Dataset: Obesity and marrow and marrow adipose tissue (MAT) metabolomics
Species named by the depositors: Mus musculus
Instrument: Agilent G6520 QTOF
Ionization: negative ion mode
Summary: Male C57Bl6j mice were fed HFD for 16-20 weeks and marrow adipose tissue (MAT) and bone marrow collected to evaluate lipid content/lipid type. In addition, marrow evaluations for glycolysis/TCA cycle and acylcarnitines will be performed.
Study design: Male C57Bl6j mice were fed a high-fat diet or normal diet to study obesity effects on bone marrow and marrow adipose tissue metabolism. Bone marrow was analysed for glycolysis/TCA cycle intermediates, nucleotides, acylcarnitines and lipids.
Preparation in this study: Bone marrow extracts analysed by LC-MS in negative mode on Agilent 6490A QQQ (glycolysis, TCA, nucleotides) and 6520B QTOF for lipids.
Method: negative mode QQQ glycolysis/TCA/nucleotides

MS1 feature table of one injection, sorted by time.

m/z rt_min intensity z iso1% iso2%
345.090 0.24 8.8e2 - - -
253.218 0.30 8.1e2 - - -
327.015 0.50 1.1e3 - - -
130.086 0.52 8.7e2 - - -
585.342 0.62 1.9e3 1 44 -
621.316 0.62 1.5e3 1 41 41
621.324 0.65 1.4e3 1 45 45
310.902 0.78 1.3e3 - - -
234.922 0.80 1.3e3 - - -
268.901 0.87 9.0e2 - - -
249.109 0.93 9.2e2 - - -
258.921 0.95 9.5e2 - - -
345.090 1.00 9.1e2 - - -
248.046 1.08 8.6e2 - - -
287.912 1.15 8.9e2 - - -
585.342 1.28 1.9e3 1 50 -
621.318 1.28 1.5e3 1 41 51
261.056 1.35 8.7e2 - - -
258.920 1.41 1.1e3 - - -
241.217 1.45 8.0e2 - - -
249.974 1.46 1.4e3 - - -
415.355 1.48 9.8e2 - - -
429.372 1.50 2.9e3 1 29 -
168.988 1.50 1.5e3 - - -
165.039 1.50 1.4e3 - - -
669.484 1.50 9.1e2 - - -
242.176 1.51 3.1e3 - - -
461.363 1.51 2.3e3 1 30 -
336.327 1.51 2.0e3 - - -
157.123 1.51 1.8e3 - - -
297.046 1.51 1.6e3 - - -
415.306 1.54 1.1e3 - - -
119.035 1.54 1.0e3 - - -
844.580 1.59 1.9e3 - - -
671.466 1.61 8.0e2 - - -
550.315 1.64 9.1e2 - - -
467.196 1.66 3.0e3 - - -
457.237 1.66 2.5e3 1 33 -
459.250 1.66 2.4e3 - - -
481.220 1.66 2.0e3 - - -
542.329 1.66 1.6e3 - - -
544.323 1.66 1.6e3 - - -
464.277 1.66 1.5e3 - - -
496.274 1.66 1.1e3 - - -
431.217 1.68 3.0e3 - - -
249.034 1.68 2.5e3 - - -
616.289 1.68 1.6e3 - - -
522.355 1.68 1.4e3 - - -
469.209 1.68 1.4e3 - - -
509.344 1.68 1.2e3 1 39 -
606.337 1.68 1.1e3 - - -
492.264 1.68 8.4e2 - - -
487.280 1.69 2.2e3 - - -
517.258 1.69 1.9e3 - - -
518.302 1.69 1.2e3 - - -
462.272 1.69 1.0e3 - - -
588.262 1.71 2.9e3 1 34 -
232.924 1.71 2.7e3 - - -
495.225 1.71 1.6e3 - - -
445.231 1.71 1.2e3 - - -
483.217 1.71 1.0e3 - - -
345.091 1.71 1.0e3 - - -
274.052 1.71 1.0e3 - - -
541.252 1.71 9.7e2 - - -
134.894 1.71 9.6e2 - - -
210.931 1.71 9.5e2 - - -
576.303 1.71 9.1e2 - - -
490.281 1.71 8.3e2 - - -
172.957 1.73 2.8e3 - - -
503.271 1.73 1.8e3 - - -
286.910 1.73 1.3e3 - - -
339.032 1.73 8.4e2 - - -
176.044 1.73 7.9e2 - - -
461.268 1.74 2.5e3 - - -
208.934 1.74 2.0e3 - - -
141.016 1.74 1.4e3 - - -
470.253 1.74 1.3e3 - - -
513.272 1.74 8.5e2 - - -
199.804 1.74 8.4e2 - - -
529.290 1.76 1.7e3 - - -
195.809 1.76 1.0e3 - - -
472.240 1.76 8.8e2 - - -
514.302 1.78 9.9e2 - - -
491.240 1.79 3.2e3 - - -
612.300 1.79 2.6e3 1 43 -
468.245 1.79 2.2e3 - - -
585.358 1.79 2.1e3 - - -
463.278 1.79 2.0e3 - - -
526.312 1.79 1.8e3 - - -
502.270 1.79 1.7e3 - - -
542.330 1.79 1.7e3 - - -
519.269 1.79 1.7e3 - - -
614.287 1.79 1.4e3 1 52 -
455.215 1.79 1.1e3 - - -
495.322 1.79 1.1e3 - - -
606.351 1.79 1.1e3 - - -
501.257 1.79 1.1e3 - - -
640.332 1.79 1.0e3 - - -
545.298 1.79 9.6e2 - - -
496.284 1.79 9.3e2 - - -
637.337 1.79 8.5e2 - - -
471.216 1.79 8.2e2 - - -
627.337 1.79 8.0e2 - - -
552.327 1.81 2.9e3 - - -
540.346 1.81 2.6e3 - - -
568.363 1.81 2.2e3 - - -
534.306 1.81 2.0e3 - - -
546.310 1.81 1.6e3 - - -
626.346 1.81 1.4e3 - - -
518.310 1.81 1.3e3 - - -
515.258 1.81 1.2e3 - - -
570.343 1.81 1.2e3 - - -
538.347 1.81 1.1e3 - - -
316.115 1.81 1.1e3 - - -
113.059 1.81 7.9e2 - - -
223.028 1.86 1.4e3 - - -
766.539 1.88 2.6e3 - - -
687.545 1.88 1.9e3 1 57 -
770.569 1.88 1.4e3 - - -
709.502 1.88 9.1e2 - - -
791.559 1.88 8.7e2 - - -
371.066 1.88 8.6e2 - - -
461.261 1.89 1.3e3 - - -
864.576 1.89 1.3e3 1 66 -
759.565 1.89 1.2e3 - - -
802.556 1.89 1.1e3 - - -
642.486 1.89 1.1e3 - - -
643.477 1.89 1.1e3 - - -
765.560 1.89 1.1e3 - - -
814.544 1.89 1.1e3 - - -
830.579 1.89 8.4e2 1 75 76
764.548 1.89 7.9e2 - - -
744.554 1.91 1.7e3 1 60 -
671.479 1.91 1.7e3 - - -
239.061 1.91 1.6e3 - - -
768.547 1.91 1.5e3 1 60 -
693.517 1.91 1.2e3 - - -
802.566 1.91 1.2e3 - - -
419.240 1.91 1.2e3 - - -
870.615 1.91 1.1e3 - - -
628.542 1.91 8.5e2 - - -
616.472 1.93 3.0e3 1 52 -
413.289 1.93 2.8e3 - - -
868.603 1.93 2.7e3 - - -
699.517 1.93 1.9e3 - - -
697.483 1.93 1.8e3 - - -
735.525 1.93 1.4e3 - - -
847.610 1.93 1.4e3 1 58 -
866.588 1.93 1.4e3 1 56 -
756.548 1.93 1.2e3 1 49 -
667.486 1.93 1.2e3 - - -
297.046 1.93 1.1e3 - - -
726.541 1.93 1.1e3 - - -
725.515 1.93 1.0e3 - - -
423.235 1.93 9.6e2 - - -
695.472 1.93 9.1e2 - - -
447.229 1.93 8.2e2 - - -
417.321 1.94 3.0e3 1 24 -
391.258 1.94 2.7e3 1 30 -
389.282 1.94 2.6e3 1 32 -
227.201 1.94 2.4e3 - - -
421.222 1.94 2.3e3 - - -
648.628 1.94 2.2e3 1 54 -
698.546 1.94 2.2e3 - - -
445.367 1.94 2.0e3 1 31 -
620.598 1.94 2.0e3 1 34 -
680.601 1.94 2.0e3 - - -
277.217 1.94 1.8e3 - - -
708.651 1.94 1.8e3 1 57 -
706.635 1.94 1.7e3 - - -
600.513 1.94 1.7e3 1 45 52
669.485 1.94 1.6e3 - - -
329.172 1.94 1.6e3 - - -
295.227 1.94 1.3e3 - - -
734.538 1.94 1.3e3 - - -
740.534 1.94 1.3e3 - - -
365.239 1.94 1.2e3 - - -
451.341 1.94 1.2e3 - - -
373.191 1.94 1.1e3 - - -
419.347 1.94 1.0e3 - - -
624.557 1.94 1.0e3 - - -
673.482 1.94 9.6e2 - - -
269.246 1.94 8.7e2 - - -
723.506 1.94 8.7e2 - - -
758.567 1.94 8.3e2 - - -
646.612 1.96 3.0e3 - - -
686.603 1.96 2.0e3 - - -
670.583 1.96 1.8e3 1 56 -
634.612 1.96 1.7e3 - - -
313.111 1.96 1.4e3 - - -
564.534 1.96 1.3e3 - - -
654.559 1.96 1.3e3 - - -
118.903 1.96 1.2e3 - - -
301.209 1.96 1.1e3 - - -
443.351 1.96 1.0e3 - - -
467.242 1.96 1.0e3 - - -
305.245 1.96 1.0e3 - - -
695.313 1.96 9.5e2 - - -
116.906 1.96 9.4e2 - - -
207.084 1.96 9.3e2 - - -
395.187 1.96 9.2e2 - - -
691.493 1.96 8.6e2 - - -
269.139 1.96 8.1e2 - - -
447.223 1.98 1.2e3 - - -
493.241 1.98 1.1e3 - - -
311.222 1.98 8.9e2 - - -
181.072 1.99 1.7e3 - - -
407.211 1.99 1.4e3 - - -
151.060 1.99 1.3e3 - - -
445.206 1.99 1.1e3 - - -
347.176 1.99 9.9e2 - - -
613.309 1.99 8.9e2 - - -
456.260 1.99 8.7e2 - - -
491.254 1.99 8.3e2 - - -
377.086 2.01 2.8e3 - - -
552.324 2.01 2.4e3 - - -
564.335 2.01 2.2e3 - - -
568.359 2.01 1.9e3 - - -
116.071 2.01 1.7e3 - - -
594.363 2.01 1.5e3 - - -
327.232 2.01 1.4e3 - - -
241.108 2.01 1.2e3 - - -
393.258 2.01 1.2e3 - - -
523.278 2.01 8.9e2 - - -
241.217 2.01 8.3e2 - - -
471.224 2.01 8.0e2 - - -
119.035 2.03 2.6e3 - - -
505.306 2.03 2.0e3 - - -
294.069 2.03 1.6e3 - - -
281.052 2.03 1.6e3 - - -
594.369 2.03 1.5e3 - - -
456.254 2.03 1.1e3 - - -
614.338 2.03 9.6e2 - - -
87.009 2.03 9.2e2 - - -
478.292 2.03 8.6e2 - - -
169.121 2.03 8.4e2 - - -
95.014 2.04 2.1e3 - - -
316.117 2.04 2.1e3 - - -
502.274 2.04 1.2e3 - - -
570.326 2.04 1.1e3 - - -
495.239 2.04 1.0e3 - - -
538.331 2.04 9.2e2 - - -
592.359 2.06 1.7e3 - - -
507.316 2.06 1.4e3 - - -
416.358 2.06 1.3e3 - - -
550.317 2.06 1.1e3 - - -
379.084 2.06 1.1e3 - - -
224.085 2.06 1.0e3 - - -
423.226 2.06 1.0e3 - - -
130.078 2.06 1.0e3 - - -
469.231 2.06 9.7e2 - - -
464.287 2.06 9.5e2 - - -
85.029 2.08 2.7e3 - - -
155.071 2.08 1.6e3 - - -
267.113 2.08 1.3e3 - - -
413.294 2.08 9.6e2 - - -
553.313 2.08 9.5e2 - - -
455.216 2.08 9.0e2 - - -
219.175 2.09 2.0e3 - - -
333.160 2.09 1.2e3 - - -
125.026 2.09 1.1e3 - - -
207.080 2.09 1.1e3 - - -
495.324 2.09 8.4e2 - - -
590.344 2.11 3.0e3 - - -
567.349 2.11 2.7e3 - - -
542.328 2.11 1.2e3 - - -
576.303 2.11 1.1e3 - - -
175.044 2.11 1.0e3 - - -
366.107 2.11 1.0e3 - - -
341.118 2.11 8.7e2 - - -
150.056 2.13 2.8e3 - - -
594.375 2.13 1.3e3 - - -
71.014 2.13 1.2e3 - - -
108.996 2.13 1.1e3 - - -
101.024 2.14 1.8e3 - - -
539.263 2.16 8.6e2 - - -
687.578 2.16 8.0e2 - - -
443.182 2.17 1.8e3 - - -
471.210 2.17 1.7e3 - - -
483.217 2.17 1.6e3 - - -
247.049 2.17 1.5e3 - - -
545.248 2.17 1.4e3 - - -
499.214 2.17 1.4e3 - - -
465.234 2.17 1.1e3 - - -
469.221 2.17 1.1e3 - - -
381.141 2.17 1.1e3 - - -
473.208 2.17 1.1e3 1 34 -
355.147 2.17 1.0e3 - - -
527.258 2.17 9.7e2 - - -
525.267 2.17 8.3e2 - - -
283.054 2.19 2.1e3 - - -
503.226 2.19 2.0e3 - - -
487.215 2.19 1.5e3 - - -
144.044 2.19 1.4e3 - - -
441.188 2.19 1.2e3 - - -
541.269 2.19 1.1e3 - - -
439.193 2.19 9.3e2 - - -
519.225 2.21 2.0e3 1 31 -
429.190 2.21 1.7e3 - - -
371.148 2.21 1.5e3 - - -
485.221 2.21 1.4e3 1 33 -
577.267 2.21 1.4e3 - - -
258.065 2.21 1.4e3 - - -
369.137 2.21 1.3e3 - - -
413.184 2.21 1.2e3 - - -
257.077 2.21 1.2e3 - - -
455.196 2.21 1.1e3 - - -
617.288 2.21 1.0e3 1 37 85
547.248 2.21 1.0e3 - - -
403.189 2.21 9.7e2 - - -
599.305 2.21 9.7e2 - - -
111.020 2.21 9.6e2 - - -
387.163 2.21 9.2e2 - - -
680.579 2.21 8.7e2 - - -
211.085 2.21 8.5e2 - - -
631.286 2.21 8.0e2 - - -
445.186 2.22 2.4e3 - - -
593.263 2.22 1.6e3 - - -
415.176 2.22 1.4e3 - - -
475.203 2.22 1.2e3 - - -
521.236 2.22 1.1e3 - - -
447.195 2.22 1.1e3 - - -
591.263 2.22 1.0e3 - - -
453.234 2.22 9.8e2 - - -
603.284 2.22 9.2e2 - - -
589.271 2.22 9.0e2 - - -
649.292 2.22 8.7e2 - - -
427.178 2.24 2.1e3 - - -
256.060 2.24 2.0e3 - - -
501.218 2.24 2.0e3 - - -
367.115 2.24 1.7e3 - - -
517.219 2.24 1.5e3 - - -
505.224 2.24 1.4e3 - - -
369.142 2.24 1.2e3 - - -
499.223 2.24 1.1e3 - - -
245.056 2.24 1.1e3 - - -
605.274 2.24 1.0e3 - - -
563.258 2.24 9.6e2 - - -
373.158 2.24 9.4e2 - - -
477.221 2.24 8.8e2 - - -
535.253 2.24 8.2e2 - - -
305.058 2.24 8.1e2 - - -
615.299 2.24 8.1e2 - - -
174.055 2.24 8.0e2 - - -
621.320 2.26 2.7e3 1 36 48
457.188 2.26 1.7e3 - - -
431.181 2.26 1.6e3 1 25 -
459.191 2.26 1.5e3 1 28 -
116.928 2.26 1.4e3 - - -
489.219 2.26 1.4e3 - - -
515.228 2.26 1.4e3 - - -
573.257 2.26 1.3e3 - - -
411.189 2.26 1.1e3 - - -
622.320 2.26 1.0e3 - - -
607.274 2.26 9.4e2 - - -
465.227 2.26 9.3e2 - - -
357.143 2.26 8.9e2 - - -
396.168 2.26 8.6e2 - - -
585.340 2.27 2.9e3 1 49 -
443.176 2.27 2.7e3 - - -
401.177 2.27 9.8e2 - - -
635.296 2.27 8.5e2 - - -
233.155 2.29 2.2e3 - - -
134.894 2.29 2.0e3 - - -
735.534 2.34 2.7e3 - - -
502.276 2.34 2.5e3 - - -
514.307 2.34 2.1e3 - - -
734.529 2.34 1.7e3 - - -
697.489 2.34 1.0e3 - - -
804.554 2.34 1.0e3 - - -
802.559 2.34 1.0e3 - - -
709.505 2.34 9.4e2 1 73 -
814.530 2.34 8.1e2 - - -
516.314 2.36 3.2e3 - - -
592.362 2.36 3.1e3 1 37 -
526.315 2.36 3.0e3 - - -
150.055 2.36 3.0e3 - - -
720.501 2.36 2.9e3 1 51 -
544.326 2.36 2.9e3 - - -
585.361 2.36 2.6e3 - - -
538.348 2.36 2.5e3 - - -
457.237 2.36 2.4e3 - - -
626.350 2.36 2.3e3 1 44 -
518.321 2.36 2.2e3 - - -
687.549 2.36 2.1e3 - - -
463.288 2.36 2.0e3 - - -
779.547 2.36 1.7e3 - - -
808.552 2.36 1.7e3 1 44 -
522.358 2.36 1.6e3 - - -
550.319 2.36 1.5e3 - - -
712.513 2.36 1.5e3 - - -
760.529 2.36 1.5e3 - - -
806.543 2.36 1.4e3 - - -
600.334 2.36 1.3e3 - - -
770.546 2.36 1.3e3 - - -
784.555 2.36 1.2e3 - - -
151.059 2.36 9.8e2 - - -
759.556 2.36 9.6e2 - - -
614.453 2.36 9.2e2 - - -
327.233 2.36 9.1e2 - - -
